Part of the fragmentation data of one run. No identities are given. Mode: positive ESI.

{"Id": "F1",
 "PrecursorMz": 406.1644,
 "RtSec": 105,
 "peaks": [[117.034, 5], [145.028, 19], [157.069, 5], [162.023, 14], [177.054, 100], [178.055, 7], [199.036, 7], [233.025, 14], [259.110, 30], [279.137, 4]]}

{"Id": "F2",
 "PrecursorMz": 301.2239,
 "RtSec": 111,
 "peaks": [[109.061, 3], [116.070, 4], [117.069, 3], [147.047, 5], [175.044, 3], [214.145, 13], [256.169, 11], [262.088, 3], [280.046, 7], [301.224, 100]]}

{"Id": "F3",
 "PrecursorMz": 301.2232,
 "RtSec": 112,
 "peaks": [[151.022, 7], [197.023, 6], [203.154, 10], [214.142, 15], [218.995, 6], [253.055, 7], [255.996, 6], [278.980, 7], [280.053, 6], [301.224, 100]]}

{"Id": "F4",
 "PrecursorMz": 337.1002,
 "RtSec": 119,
 "peaks": [[148.017, 5], [200.028, 5], [219.020, 7], [222.050, 5], [249.062, 7], [269.118, 5], [317.056, 10], [332.959, 6], [335.086, 7], [337.098, 100]]}

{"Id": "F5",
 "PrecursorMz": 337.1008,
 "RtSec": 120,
 "peaks": [[116.074, 65], [145.028, 80], [149.004, 62], [163.039, 100], [267.015, 57], [294.922, 75], [312.923, 83], [315.125, 52], [316.088, 51], [324.098, 60]]}

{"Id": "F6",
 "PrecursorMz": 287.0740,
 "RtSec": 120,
 "peaks": [[110.029, 15], [127.040, 15], [153.017, 16], [175.039, 17], [212.895, 15], [234.953, 17], [235.223, 15], [243.077, 17], [285.064, 17], [287.073, 100]]}

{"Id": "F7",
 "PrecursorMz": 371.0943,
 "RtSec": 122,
 "peaks": [[123.038, 4], [177.056, 5], [271.041, 24], [272.043, 4], [281.050, 6], [327.109, 6], [332.066, 23], [333.069, 4], [350.077, 4], [371.095, 100]]}

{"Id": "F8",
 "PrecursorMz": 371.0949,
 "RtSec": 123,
 "peaks": [[207.065, 8], [227.049, 5], [271.041, 20], [281.054, 6], [289.052, 4], [327.102, 6], [332.063, 12], [350.073, 5], [369.118, 7], [371.094, 100]]}

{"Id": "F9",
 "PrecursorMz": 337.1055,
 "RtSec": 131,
 "peaks": [[114.053, 6], [177.052, 8], [229.029, 9], [245.056, 6], [251.092, 6], [262.043, 7], [294.920, 8], [312.926, 7], [335.124, 7], [337.104, 100]]}

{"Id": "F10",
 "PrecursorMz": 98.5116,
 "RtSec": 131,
 "peaks": [[87.004, 100], [96.009, 48]]}

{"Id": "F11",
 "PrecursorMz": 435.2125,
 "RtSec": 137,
 "peaks": [[129.056, 20], [137.025, 27], [148.072, 16], [191.120, 17], [207.074, 25], [234.990, 18], [242.119, 23], [249.067, 17], [343.072, 15], [435.216, 100]]}

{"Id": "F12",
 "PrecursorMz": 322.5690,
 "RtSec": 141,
 "peaks": [[98.975, 32], [182.063, 17], [224.039, 16], [245.040, 40], [246.047, 18], [254.041, 22], [275.050, 22], [311.070, 35], [313.071, 63], [320.064, 100]]}

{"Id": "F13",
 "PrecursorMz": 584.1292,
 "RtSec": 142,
 "peaks": [[313.071, 41], [314.073, 18], [369.035, 14], [405.045, 15], [415.100, 13], [455.098, 25], [489.064, 18], [518.111, 16], [565.149, 21], [584.131, 100]]}

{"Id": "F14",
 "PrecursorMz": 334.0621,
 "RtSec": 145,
 "peaks": [[109.026, 30], [149.061, 100], [153.127, 52], [215.036, 31], [219.024, 31], [267.003, 30], [283.110, 30], [298.118, 33], [310.028, 36], [316.094, 81]]}

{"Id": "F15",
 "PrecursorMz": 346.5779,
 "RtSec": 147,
 "peaks": [[177.055, 12], [183.103, 18], [219.019, 11], [252.033, 13], [285.102, 11], [287.058, 100], [288.058, 19], [314.093, 14], [326.064, 39], [335.068, 24]]}

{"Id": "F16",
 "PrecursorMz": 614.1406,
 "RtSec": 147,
 "peaks": [[129.054, 6], [287.055, 100], [288.058, 17], [303.089, 13], [361.024, 15], [379.034, 23], [449.108, 16], [595.163, 16], [596.168, 7], [614.137, 16]]}

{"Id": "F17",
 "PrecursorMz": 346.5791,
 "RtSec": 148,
 "peaks": [[97.027, 13], [177.052, 14], [224.159, 15], [237.120, 13], [252.093, 15], [287.055, 100], [317.066, 18], [326.063, 21], [331.051, 14], [335.067, 16]]}

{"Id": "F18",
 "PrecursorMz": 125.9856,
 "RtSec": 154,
 "peaks": [[81.029, 14], [84.960, 100], [102.969, 11], [123.009, 10], [124.008, 11]]}

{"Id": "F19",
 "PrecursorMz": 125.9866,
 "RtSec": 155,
 "peaks": [[84.930, 11], [84.958, 100], [102.968, 11], [125.987, 9]]}

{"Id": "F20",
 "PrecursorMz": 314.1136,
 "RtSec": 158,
 "peaks": [[146.068, 17], [149.060, 100], [153.018, 15], [163.034, 21], [174.002, 17], [177.052, 16], [191.028, 14], [216.094, 16], [222.070, 17], [295.077, 15]]}

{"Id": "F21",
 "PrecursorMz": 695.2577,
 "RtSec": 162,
 "peaks": [[263.098, 23], [281.107, 47], [299.116, 100], [317.127, 42], [367.109, 15], [385.117, 15], [403.129, 21], [505.245, 24], [591.247, 16], [695.262, 23]]}

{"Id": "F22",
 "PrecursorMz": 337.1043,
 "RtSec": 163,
 "peaks": [[97.027, 10], [153.023, 9], [201.012, 8], [204.111, 8], [237.026, 9], [271.059, 54], [281.854, 9], [313.736, 8], [318.073, 16], [337.107, 100]]}

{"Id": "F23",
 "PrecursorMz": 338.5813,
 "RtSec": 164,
 "peaks": [[149.021, 11], [177.040, 15], [213.092, 11], [270.188, 12], [271.005, 12], [271.061, 100], [272.066, 10], [318.079, 14], [327.093, 12], [337.058, 22]]}

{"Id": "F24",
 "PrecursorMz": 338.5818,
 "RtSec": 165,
 "peaks": [[153.015, 17], [219.012, 19], [246.122, 15], [263.873, 17], [271.057, 100], [277.046, 18], [291.042, 16], [325.090, 18], [327.075, 32], [337.028, 20]]}

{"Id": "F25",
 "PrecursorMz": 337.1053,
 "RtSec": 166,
 "peaks": [[153.018, 8], [171.089, 5], [271.062, 11], [313.924, 5], [316.098, 5], [317.161, 5], [318.180, 6], [323.039, 7], [330.664, 5], [337.104, 100]]}

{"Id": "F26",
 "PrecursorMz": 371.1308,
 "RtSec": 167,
 "peaks": [[121.103, 2], [127.037, 2], [207.069, 3], [225.077, 1], [267.082, 4], [285.094, 41], [286.096, 5], [287.098, 2], [325.073, 1], [371.132, 100]]}

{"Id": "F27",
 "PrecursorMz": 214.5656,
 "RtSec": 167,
 "peaks": [[83.047, 68], [137.133, 13], [143.000, 19], [161.011, 29], [177.007, 13], [177.044, 13], [179.021, 16], [203.023, 63], [203.058, 100], [212.057, 26]]}

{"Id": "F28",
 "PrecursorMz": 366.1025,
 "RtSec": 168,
 "peaks": [[153.017, 42], [177.055, 31], [219.018, 14], [237.028, 11], [303.087, 75], [304.088, 10], [325.075, 75], [334.081, 66], [343.086, 100], [359.043, 13]]}

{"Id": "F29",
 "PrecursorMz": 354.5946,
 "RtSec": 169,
 "peaks": [[153.016, 16], [177.054, 26], [195.023, 29], [259.050, 19], [303.085, 49], [325.071, 34], [326.073, 20], [334.086, 82], [343.085, 100], [344.095, 27]]}

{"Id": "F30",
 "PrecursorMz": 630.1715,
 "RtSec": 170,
 "peaks": [[153.019, 16], [177.054, 11], [303.086, 100], [304.090, 19], [377.054, 12], [395.064, 13], [465.145, 10], [476.119, 27], [611.196, 10], [630.173, 59]]}

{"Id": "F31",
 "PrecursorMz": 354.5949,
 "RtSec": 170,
 "peaks": [[85.028, 8], [153.014, 8], [177.050, 17], [178.062, 8], [191.042, 7], [303.086, 62], [304.095, 8], [325.074, 50], [334.085, 21], [343.088, 100]]}

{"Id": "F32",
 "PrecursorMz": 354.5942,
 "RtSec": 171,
 "peaks": [[203.025, 16], [219.015, 19], [286.042, 23], [301.070, 100], [303.084, 30], [325.079, 38], [333.074, 17], [334.081, 31], [335.070, 17], [343.090, 54]]}

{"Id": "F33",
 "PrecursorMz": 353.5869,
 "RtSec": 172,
 "peaks": [[98.978, 15], [162.972, 9], [233.039, 10], [237.037, 18], [258.051, 14], [276.998, 11], [286.043, 9], [301.030, 10], [301.070, 100], [333.072, 36]]}

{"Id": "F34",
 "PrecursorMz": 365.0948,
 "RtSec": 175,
 "peaks": [[137.061, 32], [203.024, 25], [219.010, 24], [286.046, 48], [301.066, 100], [325.078, 28], [333.071, 41], [334.080, 32], [342.079, 58], [343.085, 67]]}

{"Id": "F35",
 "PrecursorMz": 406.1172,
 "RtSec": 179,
 "peaks": [[235.099, 8], [261.076, 9], [269.110, 7], [279.093, 23], [280.093, 5], [297.099, 100], [298.104, 19], [315.107, 16], [383.102, 41], [384.106, 6]]}

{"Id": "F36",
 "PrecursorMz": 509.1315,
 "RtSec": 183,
 "peaks": [[85.029, 7], [147.046, 5], [175.037, 11], [207.064, 41], [208.067, 8], [369.121, 6], [377.054, 8], [395.067, 8], [436.103, 5], [509.132, 100]]}

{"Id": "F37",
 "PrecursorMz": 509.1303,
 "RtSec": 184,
 "peaks": [[175.040, 20], [191.082, 26], [207.064, 79], [307.129, 35], [377.057, 14], [395.068, 22], [451.171, 15], [494.175, 100], [495.182, 32], [509.132, 86]]}

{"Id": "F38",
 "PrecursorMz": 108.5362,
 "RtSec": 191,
 "peaks": [[87.002, 87], [96.009, 100], [99.010, 32], [99.941, 22]]}

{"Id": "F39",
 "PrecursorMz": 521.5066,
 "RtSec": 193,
 "peaks": [[159.095, 25], [175.040, 69], [207.068, 62], [271.055, 17], [465.542, 22], [498.492, 46], [498.679, 25], [507.499, 100], [508.005, 31], [509.995, 23]]}

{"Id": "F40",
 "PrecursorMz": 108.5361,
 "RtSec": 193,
 "peaks": [[87.005, 15], [96.009, 28], [98.512, 100]]}

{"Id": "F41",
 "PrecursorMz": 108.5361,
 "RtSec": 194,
 "peaks": [[86.006, 9], [87.006, 12], [95.514, 15], [97.514, 21], [98.015, 9], [98.512, 100]]}

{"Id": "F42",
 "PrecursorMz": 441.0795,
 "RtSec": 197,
 "peaks": [[109.045, 13], [121.105, 14], [177.056, 14], [183.071, 12], [226.036, 11], [333.970, 12], [345.901, 12], [365.037, 11], [418.085, 16], [441.083, 100]]}

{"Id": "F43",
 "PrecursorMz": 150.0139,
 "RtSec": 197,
 "peaks": [[93.070, 10], [100.025, 11], [118.036, 13], [128.020, 21], [129.017, 10], [131.083, 11], [132.003, 19], [146.033, 12], [147.034, 10], [150.017, 100]]}

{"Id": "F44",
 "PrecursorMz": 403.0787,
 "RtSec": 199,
 "peaks": [[168.978, 13], [182.993, 13], [201.010, 13], [213.137, 19], [303.036, 14], [317.066, 100], [318.068, 36], [352.066, 12], [391.035, 14], [394.020, 17]]}

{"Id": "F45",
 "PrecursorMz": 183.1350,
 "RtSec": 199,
 "peaks": [[102.967, 8], [109.098, 9], [113.964, 24], [114.967, 9], [138.976, 8], [142.987, 12], [159.967, 35], [168.047, 10], [176.980, 19], [183.136, 100]]}

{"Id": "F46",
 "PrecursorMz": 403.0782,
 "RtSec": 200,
 "peaks": [[105.033, 18], [175.040, 14], [261.030, 12], [302.043, 55], [317.066, 100], [318.064, 32], [361.060, 13], [362.076, 15], [372.074, 37], [381.085, 30]]}

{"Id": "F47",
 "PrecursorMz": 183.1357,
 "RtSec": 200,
 "peaks": [[97.971, 13], [100.893, 11], [131.973, 13], [133.969, 11], [141.957, 37], [159.963, 26], [170.048, 17], [176.984, 16], [177.978, 12], [183.136, 100]]}

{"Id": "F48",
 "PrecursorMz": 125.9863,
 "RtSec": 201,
 "peaks": [[84.959, 100], [102.970, 8]]}

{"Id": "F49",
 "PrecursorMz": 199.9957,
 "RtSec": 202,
 "peaks": [[153.956, 14], [158.004, 22], [158.971, 10], [161.099, 13], [170.963, 15], [174.976, 11], [176.016, 39], [176.980, 30], [194.987, 20], [199.996, 100]]}

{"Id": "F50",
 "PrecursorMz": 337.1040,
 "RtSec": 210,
 "peaks": [[155.087, 5], [194.176, 7], [196.167, 5], [287.089, 5], [294.911, 12], [294.985, 5], [310.951, 5], [324.303, 5], [327.097, 6], [337.104, 100]]}

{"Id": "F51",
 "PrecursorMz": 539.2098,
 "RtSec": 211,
 "peaks": [[393.151, 13], [395.479, 20], [435.161, 15], [453.174, 46], [498.485, 47], [507.499, 64], [510.008, 17], [519.010, 15], [537.255, 14], [539.207, 100]]}

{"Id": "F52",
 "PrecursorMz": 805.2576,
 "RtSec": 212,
 "peaks": [[129.052, 15], [153.019, 36], [153.054, 35], [179.036, 35], [195.066, 51], [311.096, 16], [497.146, 100], [498.147, 33], [625.182, 19], [643.196, 23]]}

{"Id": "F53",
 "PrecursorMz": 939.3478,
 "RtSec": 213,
 "peaks": [[121.101, 31], [149.093, 26], [165.020, 40], [303.085, 100], [304.087, 35], [312.161, 23], [315.085, 50], [339.088, 39], [613.232, 35], [759.292, 21]]}

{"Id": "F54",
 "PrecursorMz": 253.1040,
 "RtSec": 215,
 "peaks": [[123.041, 69], [124.044, 15], [137.020, 13], [137.058, 23], [179.070, 23], [180.070, 17], [184.969, 13], [234.945, 23], [249.934, 13], [253.104, 100]]}

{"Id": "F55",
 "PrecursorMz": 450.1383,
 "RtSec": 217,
 "peaks": [[230.041, 7], [241.070, 6], [263.061, 7], [273.051, 6], [285.102, 7], [288.085, 100], [289.092, 30], [412.164, 6], [439.135, 6], [450.143, 53]]}

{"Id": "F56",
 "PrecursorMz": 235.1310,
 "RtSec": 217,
 "peaks": [[100.991, 13], [180.920, 10], [193.124, 16], [193.910, 8], [198.933, 28], [210.951, 8], [215.057, 13], [215.954, 9], [216.922, 7], [235.130, 100]]}

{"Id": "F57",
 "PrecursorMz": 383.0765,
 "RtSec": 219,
 "peaks": [[105.032, 100], [106.038, 14], [132.081, 10], [148.083, 7], [212.927, 8], [229.102, 7], [310.927, 7], [314.166, 7], [362.177, 8], [383.075, 42]]}

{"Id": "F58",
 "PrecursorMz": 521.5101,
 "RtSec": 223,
 "peaks": [[203.056, 3], [256.056, 3], [274.071, 100], [275.075, 16], [276.078, 3], [478.141, 4], [498.487, 6], [498.990, 3], [507.499, 6], [508.003, 4]]}

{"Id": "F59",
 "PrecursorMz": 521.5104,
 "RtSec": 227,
 "peaks": [[231.050, 8], [274.071, 100], [275.075, 17], [299.829, 7], [365.676, 9], [404.491, 7], [431.109, 7], [498.489, 29], [507.504, 32], [510.004, 14]]}

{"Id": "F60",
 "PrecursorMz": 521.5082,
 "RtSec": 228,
 "peaks": [[177.056, 11], [274.011, 12], [274.073, 100], [275.073, 15], [478.130, 9], [498.501, 20], [499.003, 10], [507.504, 18], [509.986, 9], [516.504, 14]]}

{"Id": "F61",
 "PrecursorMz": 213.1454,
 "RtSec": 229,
 "peaks": [[82.024, 5], [84.957, 7], [112.027, 6], [130.997, 6], [133.979, 10], [142.985, 13], [143.996, 16], [161.033, 8], [193.946, 5], [213.147, 100]]}

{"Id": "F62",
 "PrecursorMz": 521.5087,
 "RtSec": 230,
 "peaks": [[177.053, 24], [197.016, 18], [255.925, 40], [274.071, 99], [275.075, 20], [358.922, 21], [498.493, 100], [499.732, 24], [507.496, 54], [508.001, 36]]}

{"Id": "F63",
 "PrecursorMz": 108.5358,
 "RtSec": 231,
 "peaks": [[86.006, 33], [87.006, 81], [96.009, 100], [106.010, 32]]}

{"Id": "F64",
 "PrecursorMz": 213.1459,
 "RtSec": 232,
 "peaks": [[84.960, 15], [115.008, 8], [131.995, 7], [133.980, 29], [142.986, 9], [143.995, 13], [154.074, 10], [178.043, 9], [194.950, 10], [213.147, 100]]}

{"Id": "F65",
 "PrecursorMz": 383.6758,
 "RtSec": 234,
 "peaks": [[326.165, 2], [360.672, 2], [361.170, 3], [368.670, 5], [369.173, 1], [369.679, 3], [370.180, 1], [374.671, 12], [375.173, 7], [383.676, 100]]}

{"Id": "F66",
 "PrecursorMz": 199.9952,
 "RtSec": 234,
 "peaks": [[157.997, 10], [158.145, 10], [158.964, 12], [176.012, 12], [176.979, 63], [177.052, 10], [193.983, 11], [195.055, 10], [195.988, 10], [199.996, 100]]}

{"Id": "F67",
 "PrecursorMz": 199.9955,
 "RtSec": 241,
 "peaks": [[84.958, 10], [125.001, 8], [157.956, 14], [175.992, 9], [176.014, 37], [176.040, 10], [176.978, 34], [193.979, 12], [194.984, 12], [199.996, 100]]}

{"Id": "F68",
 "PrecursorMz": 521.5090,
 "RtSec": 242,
 "peaks": [[351.135, 15], [358.915, 14], [368.266, 14], [417.228, 20], [467.525, 17], [471.655, 20], [498.494, 32], [507.497, 100], [510.010, 16], [519.174, 15]]}

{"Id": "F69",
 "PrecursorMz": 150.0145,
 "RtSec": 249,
 "peaks": [[80.990, 13], [132.001, 20], [137.039, 18], [146.014, 6], [146.034, 9], [150.012, 100]]}

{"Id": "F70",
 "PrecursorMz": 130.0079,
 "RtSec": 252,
 "peaks": [[78.984, 34], [84.083, 39], [87.042, 32], [88.015, 37], [97.009, 37], [103.993, 40], [125.000, 42], [130.009, 100]]}

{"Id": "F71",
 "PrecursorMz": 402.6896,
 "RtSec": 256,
 "peaks": [[130.060, 9], [189.071, 8], [230.096, 9], [232.079, 8], [273.104, 10], [328.782, 10], [369.857, 8], [386.837, 9], [388.689, 8], [402.691, 100]]}

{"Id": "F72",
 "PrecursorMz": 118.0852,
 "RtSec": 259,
 "peaks": [[96.996, 14], [109.031, 12], [116.001, 12], [118.084, 100]]}

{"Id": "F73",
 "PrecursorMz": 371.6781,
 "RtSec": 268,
 "peaks": [[272.081, 2], [284.157, 3], [327.157, 2], [335.131, 2], [340.667, 3], [349.663, 7], [350.160, 2], [350.201, 2], [362.674, 3], [371.677, 100]]}

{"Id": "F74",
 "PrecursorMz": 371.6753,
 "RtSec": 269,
 "peaks": [[177.052, 13], [178.058, 6], [223.012, 5], [249.121, 8], [327.158, 5], [327.665, 9], [342.672, 7], [343.379, 5], [362.672, 11], [371.678, 100]]}

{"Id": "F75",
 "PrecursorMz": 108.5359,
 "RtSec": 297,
 "peaks": [[87.004, 100], [96.011, 80], [105.014, 48], [107.017, 14]]}

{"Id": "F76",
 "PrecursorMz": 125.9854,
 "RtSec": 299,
 "peaks": [[84.959, 100], [102.971, 29], [106.965, 8]]}

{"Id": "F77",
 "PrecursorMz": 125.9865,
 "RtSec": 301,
 "peaks": [[84.960, 100], [86.954, 8], [102.975, 8], [103.995, 8], [125.987, 5]]}

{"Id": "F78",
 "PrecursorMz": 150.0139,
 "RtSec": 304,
 "peaks": [[80.993, 9], [105.032, 16], [125.992, 11], [126.036, 13], [126.999, 11], [127.015, 10], [129.064, 9], [131.930, 9], [131.999, 14], [150.014, 100]]}

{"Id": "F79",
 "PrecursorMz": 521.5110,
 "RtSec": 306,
 "peaks": [[298.110, 18], [321.937, 19], [366.863, 15], [391.190, 18], [432.210, 15], [489.785, 15], [498.498, 47], [507.497, 100], [510.508, 22], [514.040, 14]]}

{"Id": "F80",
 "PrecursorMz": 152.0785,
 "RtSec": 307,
 "peaks": [[97.993, 24], [120.025, 30], [129.025, 25], [129.062, 100], [133.056, 63], [135.100, 29], [136.035, 24], [138.068, 24], [143.069, 29], [152.075, 85]]}

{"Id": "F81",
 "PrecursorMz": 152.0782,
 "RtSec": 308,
 "peaks": [[111.050, 32], [114.031, 24], [129.060, 89], [132.070, 29], [138.021, 30], [138.066, 58], [141.070, 38], [143.041, 28], [147.026, 25], [152.079, 100]]}

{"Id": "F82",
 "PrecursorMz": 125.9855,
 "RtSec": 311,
 "peaks": [[84.959, 100], [84.995, 7], [99.044, 11], [108.068, 8], [110.973, 6], [112.034, 11], [116.969, 4]]}

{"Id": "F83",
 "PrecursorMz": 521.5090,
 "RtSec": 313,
 "peaks": [[286.948, 22], [388.357, 29], [407.134, 18], [441.829, 21], [475.483, 22], [498.491, 100], [499.003, 46], [507.498, 50], [509.481, 22], [516.486, 19]]}

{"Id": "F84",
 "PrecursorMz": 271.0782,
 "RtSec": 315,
 "peaks": [[185.006, 33], [198.018, 47], [229.085, 36], [233.035, 96], [242.045, 62], [243.060, 42], [248.058, 36], [249.061, 46], [251.042, 88], [252.056, 100]]}

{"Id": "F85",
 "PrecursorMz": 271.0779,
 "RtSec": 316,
 "peaks": [[146.014, 21], [210.989, 19], [229.028, 27], [233.039, 100], [234.039, 20], [242.044, 41], [251.038, 60], [252.056, 44], [256.262, 34], [260.074, 59]]}

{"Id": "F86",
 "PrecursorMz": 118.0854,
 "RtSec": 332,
 "peaks": [[95.028, 12], [118.086, 100]]}

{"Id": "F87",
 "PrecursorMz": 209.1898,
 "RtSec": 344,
 "peaks": [[84.959, 34], [96.089, 9], [125.981, 17], [144.000, 28], [153.127, 10], [162.006, 14], [174.978, 14], [176.052, 10], [185.025, 18], [209.187, 100]]}

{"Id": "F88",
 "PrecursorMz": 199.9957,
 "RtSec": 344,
 "peaks": [[115.115, 19], [158.962, 18], [168.039, 19], [171.090, 16], [176.012, 22], [176.984, 33], [184.956, 28], [194.049, 22], [197.064, 21], [199.997, 100]]}

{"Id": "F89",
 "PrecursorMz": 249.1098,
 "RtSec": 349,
 "peaks": [[143.029, 17], [164.098, 13], [174.988, 12], [186.079, 16], [193.075, 11], [209.978, 12], [217.928, 13], [236.932, 12], [244.969, 16], [249.107, 100]]}

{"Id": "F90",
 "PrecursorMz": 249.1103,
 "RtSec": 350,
 "peaks": [[149.053, 5], [189.164, 4], [190.031, 8], [207.984, 4], [209.952, 4], [226.045, 6], [227.868, 6], [236.180, 6], [239.042, 5], [249.111, 100]]}

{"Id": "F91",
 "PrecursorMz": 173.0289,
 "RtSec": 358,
 "peaks": [[84.959, 11], [88.012, 10], [131.935, 16], [132.004, 9], [133.979, 12], [142.984, 16], [149.964, 11], [150.013, 100], [151.011, 10], [162.095, 14]]}

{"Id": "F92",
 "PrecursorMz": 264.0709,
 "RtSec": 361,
 "peaks": [[203.025, 67], [212.980, 38], [216.972, 52], [226.034, 100], [234.038, 30], [244.031, 50], [245.055, 57], [253.064, 48], [253.864, 39], [262.083, 36]]}

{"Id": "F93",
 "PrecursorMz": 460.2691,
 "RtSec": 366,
 "peaks": [[103.036, 6], [119.062, 6], [119.085, 100], [120.088, 14], [135.079, 60], [281.138, 26], [282.144, 7], [415.212, 91], [416.214, 21], [460.267, 51]]}

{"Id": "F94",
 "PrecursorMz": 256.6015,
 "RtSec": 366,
 "peaks": [[119.079, 61], [135.082, 91], [169.048, 44], [201.054, 62], [205.052, 100], [226.082, 39], [227.048, 56], [229.047, 54], [245.082, 39], [252.953, 68]]}

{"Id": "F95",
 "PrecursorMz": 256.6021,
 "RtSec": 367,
 "peaks": [[135.078, 34], [156.040, 26], [177.056, 30], [205.050, 100], [217.049, 65], [229.048, 63], [245.091, 24], [252.956, 59], [254.100, 24], [255.057, 24]]}

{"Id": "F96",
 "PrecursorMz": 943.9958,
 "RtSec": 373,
 "peaks": [[195.015, 10], [284.697, 10], [595.261, 10], [719.729, 14], [773.398, 13], [818.637, 11], [853.648, 13], [855.406, 10], [862.126, 11], [943.990, 100]]}

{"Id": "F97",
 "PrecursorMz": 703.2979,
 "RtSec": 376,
 "peaks": [[497.185, 10], [498.184, 7], [629.229, 7], [630.230, 7], [657.257, 11], [658.264, 16], [659.265, 8], [699.357, 9], [700.361, 28], [703.299, 100]]}

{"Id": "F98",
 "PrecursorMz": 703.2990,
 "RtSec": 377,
 "peaks": [[483.168, 10], [484.170, 5], [498.189, 6], [657.261, 8], [658.265, 15], [659.256, 6], [685.279, 5], [699.329, 6], [700.356, 6], [703.300, 100]]}

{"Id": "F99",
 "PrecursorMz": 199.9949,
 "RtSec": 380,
 "peaks": [[135.018, 13], [155.017, 21], [157.993, 16], [158.970, 15], [159.966, 18], [176.970, 11], [177.995, 18], [184.964, 11], [188.975, 13], [199.997, 100]]}

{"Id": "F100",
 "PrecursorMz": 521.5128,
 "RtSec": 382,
 "peaks": [[106.052, 14], [125.000, 32], [184.073, 100], [335.260, 16], [349.170, 15], [480.226, 14], [498.492, 25], [498.989, 17], [507.498, 59], [518.326, 57]]}

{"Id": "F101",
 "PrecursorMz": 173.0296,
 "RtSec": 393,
 "peaks": [[97.101, 13], [122.018, 25], [131.004, 13], [132.002, 17], [148.976, 8], [149.023, 9], [150.014, 100], [150.042, 10], [156.961, 18], [170.044, 12]]}

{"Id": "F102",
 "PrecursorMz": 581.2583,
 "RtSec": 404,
 "peaks": [[234.029, 9], [249.102, 8], [355.151, 7], [365.766, 9], [400.849, 10], [449.804, 8], [489.847, 8], [538.019, 8], [549.159, 10], [581.258, 100]]}

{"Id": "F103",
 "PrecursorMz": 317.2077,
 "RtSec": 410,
 "peaks": [[132.984, 14], [149.058, 100], [153.126, 14], [167.037, 17], [237.887, 13], [240.184, 14], [290.884, 25], [306.775, 14], [315.092, 14], [317.207, 45]]}

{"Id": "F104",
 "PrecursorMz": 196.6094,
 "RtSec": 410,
 "peaks": [[106.990, 12], [115.956, 8], [161.039, 8], [164.077, 8], [170.042, 11], [173.098, 10], [174.974, 100], [179.044, 9], [185.044, 11], [185.104, 25]]}

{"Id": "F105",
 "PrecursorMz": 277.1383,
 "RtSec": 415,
 "peaks": [[91.055, 56], [99.990, 100], [165.045, 53], [188.975, 72], [195.085, 53], [198.931, 71], [229.996, 99], [234.952, 75], [252.973, 100], [253.068, 87]]}

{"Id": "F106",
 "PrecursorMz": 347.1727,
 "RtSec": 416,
 "peaks": [[131.001, 7], [156.037, 22], [228.057, 8], [253.867, 5], [299.902, 6], [308.384, 5], [311.069, 6], [322.884, 5], [333.877, 5], [347.174, 100]]}

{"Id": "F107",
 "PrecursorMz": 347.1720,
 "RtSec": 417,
 "peaks": [[131.000, 5], [156.039, 13], [165.039, 4], [213.862, 4], [221.035, 3], [240.963, 3], [266.148, 6], [275.148, 6], [329.122, 4], [347.172, 100]]}

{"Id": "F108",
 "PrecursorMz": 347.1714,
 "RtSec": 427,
 "peaks": [[146.986, 9], [149.011, 14], [167.031, 9], [189.157, 10], [237.063, 9], [290.896, 10], [294.152, 9], [331.214, 11], [344.361, 9], [347.170, 100]]}

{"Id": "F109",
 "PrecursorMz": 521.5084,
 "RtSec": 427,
 "peaks": [[168.980, 17], [265.021, 15], [298.070, 21], [391.851, 23], [394.987, 15], [395.475, 22], [429.826, 16], [447.339, 21], [498.490, 31], [507.502, 100]]}

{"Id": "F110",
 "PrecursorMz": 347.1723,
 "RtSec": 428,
 "peaks": [[84.960, 9], [125.046, 9], [147.031, 19], [248.943, 16], [268.900, 14], [311.068, 14], [329.139, 10], [339.387, 14], [340.896, 20], [347.169, 100]]}

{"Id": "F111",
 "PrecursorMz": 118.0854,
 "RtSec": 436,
 "peaks": [[76.931, 19], [118.087, 100]]}

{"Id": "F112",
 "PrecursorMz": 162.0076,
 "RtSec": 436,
 "peaks": [[106.061, 32], [121.092, 51], [141.085, 100], [143.154, 59], [148.877, 43], [148.892, 46], [149.106, 89], [158.968, 70], [160.028, 65]]}

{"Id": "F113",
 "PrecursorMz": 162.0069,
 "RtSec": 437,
 "peaks": [[84.960, 40], [124.075, 58], [127.973, 65], [141.085, 45], [144.089, 65], [145.019, 70], [148.077, 50], [149.116, 100], [155.074, 48], [162.008, 67]]}

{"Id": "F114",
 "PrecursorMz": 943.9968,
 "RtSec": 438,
 "peaks": [[317.056, 10], [424.266, 10], [574.825, 16], [670.474, 10], [763.250, 10], [770.724, 10], [808.707, 9], [846.018, 12], [846.294, 10], [943.992, 100]]}

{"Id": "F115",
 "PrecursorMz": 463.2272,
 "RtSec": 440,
 "peaks": [[229.078, 6], [267.092, 8], [285.101, 70], [286.102, 10], [324.118, 13], [327.878, 8], [386.225, 6], [397.862, 6], [405.856, 12], [463.223, 100]]}

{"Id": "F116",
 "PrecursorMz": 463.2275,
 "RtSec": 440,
 "peaks": [[121.100, 12], [123.114, 13], [155.015, 13], [267.088, 16], [285.102, 52], [324.118, 21], [396.861, 16], [415.160, 12], [459.083, 12], [463.227, 100]]}

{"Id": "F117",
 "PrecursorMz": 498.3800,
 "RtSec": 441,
 "peaks": [[97.029, 19], [133.102, 24], [184.073, 62], [236.149, 100], [331.884, 21], [352.874, 15], [388.901, 17], [468.747, 16], [496.338, 41], [498.376, 88]]}

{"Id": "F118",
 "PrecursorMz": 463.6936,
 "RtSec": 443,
 "peaks": [[130.051, 43], [177.032, 16], [285.095, 11], [324.119, 9], [399.676, 9], [426.181, 9], [426.684, 11], [447.676, 16], [461.230, 14], [463.690, 100]]}

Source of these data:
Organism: Citrus sinensis
Instrument: maXis 4G
Preparation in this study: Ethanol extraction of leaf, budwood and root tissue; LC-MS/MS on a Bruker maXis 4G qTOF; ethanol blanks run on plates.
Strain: Hamlin scion
Material: Leaf
Extract: ethanol
Project: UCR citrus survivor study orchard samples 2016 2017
